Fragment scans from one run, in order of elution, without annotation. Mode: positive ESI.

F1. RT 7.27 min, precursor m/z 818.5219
758.5062   1000; 715.4578   319; 818.5290   245; 445.2028   85; 488.2568   44; 776.5178   28; 161.9636   28; 506.2481   23; 506.2656   23; 235.9993   21; 463.2019   14

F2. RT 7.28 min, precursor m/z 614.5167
614.5181   1000; 579.3644   265; 100.1126   251; 532.3399   140; 563.3383   53; 281.0137   53; 224.9454   40; 83.0886   23; 563.3235   16; 309.0980   12

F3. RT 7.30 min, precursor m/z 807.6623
579.5357   1000; 720.5598   746; 807.6586   616; 580.5435   33; 88.1152   17; 580.5198   14

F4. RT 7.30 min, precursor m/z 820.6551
762.6019   1000; 820.6561   218; 184.0732   125; 760.5047   36; 580.5395   10

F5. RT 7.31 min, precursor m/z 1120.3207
1120.3254   1000; 762.5966   900; 763.5996   72; 851.4709   51; 184.0740   40; 586.2530   32; 184.0790   12

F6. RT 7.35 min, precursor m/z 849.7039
762.6025   1000; 184.0729   121; 849.7147   106; 492.3536   12; 537.3923   11

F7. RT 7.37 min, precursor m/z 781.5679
781.5765   1000; 492.3432   236; 646.4467   120; 579.5287   69; 762.5931   55; 579.5497   24; 357.1856   22; 722.5450   8

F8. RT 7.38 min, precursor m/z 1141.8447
1141.8489   1000; 762.6049   707; 763.6038   224; 184.0732   111; 784.5802   105; 785.5905   50; 1111.7748   47; 1071.8237   35; 579.5461   34; 784.6176   30; 725.5015   19; 1123.8088   12; 1070.7936   12

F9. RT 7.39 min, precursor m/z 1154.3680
784.5856   1000; 762.5988   810; 785.5942   262; 763.5970   125; 184.0694   83; 786.6154   79; 1019.2459   68; 786.5867   56; 588.5117   41; 725.5331   38; 800.5154   16; 580.5404   14

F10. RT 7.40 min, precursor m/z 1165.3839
784.5849   1000; 1165.3821   618; 725.5098   91; 785.5842   56; 601.5170   51; 579.5369   23

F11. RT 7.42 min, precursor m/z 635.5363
635.5361   1000; 59.0638   115; 245.0978   70

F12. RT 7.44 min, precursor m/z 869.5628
869.5630   1000; 784.5831   558; 725.5112   104; 601.5170   40; 579.5331   25; 146.9823   8; 455.2595   7

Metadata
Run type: standard
Method: QTOF positive mode
Material: lipid standards
Study: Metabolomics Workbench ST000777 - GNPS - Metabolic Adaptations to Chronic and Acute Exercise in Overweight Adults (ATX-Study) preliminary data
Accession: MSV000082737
